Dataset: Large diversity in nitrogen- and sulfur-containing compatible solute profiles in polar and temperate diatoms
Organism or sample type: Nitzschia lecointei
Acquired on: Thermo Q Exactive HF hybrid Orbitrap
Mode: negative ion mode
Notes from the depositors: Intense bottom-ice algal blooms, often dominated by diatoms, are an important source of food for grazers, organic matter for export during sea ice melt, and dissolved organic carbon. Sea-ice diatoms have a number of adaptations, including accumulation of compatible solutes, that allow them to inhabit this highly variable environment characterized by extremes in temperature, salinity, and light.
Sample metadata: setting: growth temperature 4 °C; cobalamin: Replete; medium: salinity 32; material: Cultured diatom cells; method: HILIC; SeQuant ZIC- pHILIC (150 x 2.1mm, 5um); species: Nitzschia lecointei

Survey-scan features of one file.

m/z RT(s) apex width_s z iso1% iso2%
60.869 598 6.7e5 22 - - -
61.115 598 6.7e5 50 - - -
61.002 598 5.5e5 4 - - -
114.935 598 2.3e5 74 - - -
84.008 598 1.6e5 103 - - -
64.000 598 1.5e5 39 - - -
146.024 598 1.1e5 8 - - -
214.081 599 2.1e5 11 - - -
112.039 599 1.1e5 8 - - -
120.056 599 6.5e5 6 - - -
131.035 599 6.4e5 6 - - -
61.017 599 5.8e5 9 - - -
121.051 599 5.5e5 5 - - -
134.035 599 4.9e5 5 - - -
118.040 599 4.6e5 6 - - -
157.051 599 4.5e5 4 - - -
65.013 599 4.4e5 8 - - -
148.051 599 4.4e5 7 - - -
105.045 599 4.3e5 7 - - -
136.051 599 4.3e5 7 - - -
92.024 599 4.0e5 7 - - -
175.061 599 3.8e5 19 - - -
163.062 599 3.8e5 4 - - -
186.078 599 3.5e5 5 - - -
159.067 599 3.5e5 5 - - -
133.051 599 3.5e5 4 - - -
68.013 599 3.5e5 6 - - -
172.957 599 3.4e5 10 - - -
123.055 599 3.3e5 5 - - -
81.045 599 2.9e5 17 - - -
162.066 599 2.6e5 5 - - -
95.024 599 2.3e5 6 - - -
124.051 599 2.3e5 5 - - -
173.082 599 2.0e5 5 - - -
172.062 599 1.9e5 6 - - -
187.062 599 1.7e5 12 - - -
154.947 599 1.6e5 11 - - -
121.040 599 1.4e5 4 - - -
283.637 599 9.3e4 14 - - -
171.067 600 5.3e5 5 - - -
150.066 600 3.1e5 5 - - -
202.073 600 1.4e5 4 - - -
125.035 600 1.2e5 4 - - -
190.073 600 1.1e5 4 - - -
135.055 600 9.3e4 4 - - -
137.035 600 9.2e4 7 - - -
185.083 600 9.1e4 4 - - -
166.061 600 8.7e4 6 - - -
273.121 601 3.2e5 16 - - -
60.957 601 2.6e5 14 - - -
102.055 601 2.0e5 66 - - -
141.001 601 1.7e5 46 - - -
101.060 601 1.2e5 56 - - -
61.027 603 2.8e5 23 - - -
99.019 603 1.3e5 6 - - -
100.985 604 1.8e5 101 - - -
302.147 604 1.6e5 11 - - -
136.032 605 1.6e5 21 - - -
193.014 605 1.4e5 13 - - -
148.952 605 7.2e4 9 - - -
205.159 606 5.2e5 702 - - -
72.992 606 1.1e5 5 - - -
202.083 607 3.2e5 12 - - -
61.036 607 3.1e5 20 - - -
166.043 607 1.4e5 16 - - -
164.035 607 1.4e5 13 - - -
80.916 607 9.6e4 8 - - -
149.023 607 8.3e4 4 - - -
163.024 609 1.3e5 13 - - -
110.993 609 8.9e4 5 - - -
65.013 610 6.1e5 5 - - -
183.014 610 1.7e5 18 - - -
198.992 610 9.4e4 8 - - -
287.185 610 8.1e4 4 - - -
123.901 612 2.0e5 33 - - -
146.024 612 1.1e5 20 - - -
119.053 613 2.4e5 11 - - -
237.025 613 2.3e5 18 - - -
169.098 613 1.8e5 27 - - -
282.102 613 1.0e5 11 - - -
131.035 614 7.1e5 4 - - -
130.040 614 4.4e5 5 - - -
118.040 614 4.3e5 4 - - -
157.051 614 4.3e5 8 - - -
61.027 614 2.9e5 9 - - -
463.114 614 2.7e5 9 - - -
189.077 614 2.6e5 6 - - -
198.078 614 1.8e5 9 - - -
146.071 614 1.7e5 11 - - -
202.073 614 1.7e5 7 - - -
161.056 614 1.5e5 12 - - -
121.051 614 4.9e5 5 - - -
74.024 614 4.5e5 13 - - -
171.067 614 3.7e5 10 - - -
195.033 614 2.9e5 11 - - -
89.023 614 1.3e5 22 - - -
173.046 614 1.1e5 22 - - -
108.056 614 1.1e5 10 - - -
283.637 614 1.0e5 17 - - -
80.011 614 9.9e4 13 - - -
